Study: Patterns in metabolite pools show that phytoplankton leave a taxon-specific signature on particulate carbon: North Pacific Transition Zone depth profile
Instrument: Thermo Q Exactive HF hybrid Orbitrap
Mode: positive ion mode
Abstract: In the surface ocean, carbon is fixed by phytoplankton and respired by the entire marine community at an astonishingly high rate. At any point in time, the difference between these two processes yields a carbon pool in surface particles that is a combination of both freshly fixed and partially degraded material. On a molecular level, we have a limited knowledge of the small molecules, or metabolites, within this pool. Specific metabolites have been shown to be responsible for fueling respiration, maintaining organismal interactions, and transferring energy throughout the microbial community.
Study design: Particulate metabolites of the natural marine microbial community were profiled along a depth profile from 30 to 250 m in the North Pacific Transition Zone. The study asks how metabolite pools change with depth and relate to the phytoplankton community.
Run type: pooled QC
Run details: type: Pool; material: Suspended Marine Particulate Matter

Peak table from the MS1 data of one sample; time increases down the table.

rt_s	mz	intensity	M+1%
592	128.082	5.8e4	-
592	873.573	5.1e4	-
592	153.077	5.0e4	-
592	97.992	3.5e4	-
592	195.121	8.2e4	-
592	87.056	4.8e4	-
592	73.077	4.6e4	-
593	134.081	1.4e5	-
593	112.076	4.2e4	-
593	103.051	3.6e4	-
593	95.049	3.3e4	-
594	140.011	5.7e4	-
595	98.985	1.0e5	-
595	172.037	7.8e4	-
595	120.066	6.2e4	-
595	183.161	4.0e4	-
596	165.071	1.1e5	-
596	131.081	6.4e4	-
596	166.071	3.5e4	-
596	716.562	3.4e4	-
596	185.129	3.3e4	-
597	94.546	2.2e5	-
597	155.011	2.1e5	-
597	153.984	4.6e4	-
597	228.069	4.4e4	-
597	119.084	3.8e4	-
597	578.562	3.8e4	-
597	274.274	3.6e4	-
597	602.018	3.3e4	-
598	102.092	1.1e5	-
598	579.561	6.2e4	-
598	167.154	3.9e4	-
600	184.108	7.6e4	-
601	105.091	8.1e4	-
601	259.084	7.3e4	-
602	73.029	1.1e5	-
602	61.011	1.0e5	-
602	717.560	4.8e4	-
602	580.557	4.6e4	-
602	755.096	4.1e4	-
602	95.546	3.2e4	-
602	107.061	3.1e4	-
602	271.129	1.0e5	-
602	144.066	6.9e4	-
602	165.058	6.3e4	-
602	156.077	5.8e4	-
602	211.978	4.7e4	-
602	191.147	4.5e4	-
602	131.163	4.0e4	-
603	134.643	2.0e5	-
603	135.454	1.9e5	-
603	120.024	1.2e5	-
603	161.092	9.2e4	-
603	88.022	7.3e4	-
603	757.093	5.2e4	-
603	313.176	3.9e4	-
604	114.055	1.5e5	-
604	90.061	6.7e4	-
604	65.023	5.9e4	-
604	526.556	3.6e4	-
604	181.108	3.4e4	-
605	62.019	1.9e5	-
605	134.931	1.4e5	-
605	118.123	1.2e5	-
605	136.022	7.0e4	-
605	359.181	5.6e4	-
605	170.092	4.4e4	-
605	475.550	3.5e4	-
606	176.128	2.3e5	-
606	88.064	1.7e5	-
607	130.063	1.2e5	-
607	87.045	9.7e4	-
607	261.039	4.8e4	-
608	100.040	2.4e5	-
608	179.126	1.1e5	-
608	187.127	5.8e4	-
608	164.117	5.5e4	-
610	144.102	1.9e5	-
610	172.133	3.8e4	-
610	84.045	3.6e4	-
611	720.020	7.5e4	-
611	110.060	5.8e4	-
611	498.057	5.3e4	-
611	192.138	4.6e4	-
611	85.085	4.5e4	-
611	89.071	4.1e4	-
611	198.965	3.9e4	-
611	126.038	3.8e4	-
611	255.108	3.7e4	-
611	207.073	3.2e4	-
611	174.113	1.3e5	-
611	124.076	4.2e4	-
611	145.986	4.1e4	-
611	91.030	4.0e4	-
611	179.054	3.2e4	-
611	112.051	3.1e4	-
611	98.060	3.0e4	-
612	82.053	4.4e4	-
613	165.071	9.1e4	-
613	185.128	6.1e4	-
613	447.692	4.8e4	-
613	163.133	4.8e4	-
613	527.556	4.4e4	-
613	152.118	4.2e4	-
613	134.071	3.1e4	-
614	88.076	2.0e5	-
614	127.050	7.1e4	-
614	763.024	4.2e4	-
614	601.069	3.4e4	-
615	165.102	5.7e4	-
615	196.067	3.7e4	-
615	112.076	3.6e4	-
615	166.053	3.3e4	-
615	178.041	3.2e4	-
616	738.568	4.9e4	-
616	173.129	4.6e4	-
616	99.092	3.1e4	-
616	122.060	3.1e4	-
617	325.042	6.3e4	-
617	217.107	3.2e4	-
618	270.148	4.8e4	-
618	210.113	3.1e4	-
619	94.546	2.2e5	-
619	275.091	1.4e5	-
619	323.044	9.2e4	-
619	234.077	6.4e4	-
619	423.183	4.2e4	-
619	469.559	3.2e4	-
619	227.139	3.1e4	-
620	170.048	1.1e5	-
620	311.068	6.9e4	-
620	234.041	6.8e4	-
620	229.122	5.6e4	-
620	199.181	4.0e4	-
620	142.052	3.9e4	-
620	212.324	3.4e4	-
620	162.103	3.3e4	-
620	361.506	3.1e4	-
621	168.069	2.4e5	-
621	211.299	6.5e4	-
621	212.895	6.2e4	-
621	740.567	5.2e4	-
621	151.098	4.8e4	-
621	143.064	4.2e4	-
622	151.042	1.8e5	-
623	131.070	1.7e5	-
623	149.071	9.9e4	-
623	189.123	9.2e4	-
623	97.029	3.8e4	-
623	357.511	3.5e4	-
623	759.090	3.3e4	-
624	165.058	1.4e5	-
624	255.107	1.2e5	-
624	170.058	1.1e5	-
624	188.128	3.7e4	-
624	274.274	3.2e4	-
625	303.155	1.9e5	-
625	87.045	1.1e5	-
625	343.042	5.3e4	-
625	524.560	4.2e4	-
625	189.113	3.9e4	-
625	227.148	3.9e4	-
626	179.054	3.3e4	-
627	147.100	1.1e5	-
627	122.097	3.9e4	-
627	346.039	3.3e4	-
627	361.160	3.1e4	-
628	163.079	2.1e5	-
628	242.223	1.4e5	-
628	101.060	5.6e4	-
628	304.159	3.6e4	-
628	447.551	3.2e4	-
630	157.170	2.2e5	-
630	557.552	3.8e4	-
630	293.923	3.5e4	-
631	158.118	1.5e5	-
631	227.483	4.4e4	-
631	284.048	3.9e4	-
632	178.041	3.2e4	-
633	447.691	4.2e4	-
633	757.093	3.4e4	-
634	94.546	2.3e5	-
634	116.107	1.1e5	-
634	603.015	4.5e4	-
634	89.110	3.6e4	-
634	313.176	3.5e4	-
634	89.071	3.3e4	-
634	144.102	3.2e4	-
635	201.123	3.7e4	-
635	189.076	2.2e5	-
635	148.097	9.9e4	-
635	168.113	3.8e4	-
635	421.049	3.6e4	-
635	91.095	3.1e4	-
636	162.076	9.8e4	-
636	581.557	6.8e4	-
636	143.049	4.3e4	-
636	446.552	3.3e4	-
637	710.570	1.0e5	-
638	579.560	1.3e5	-
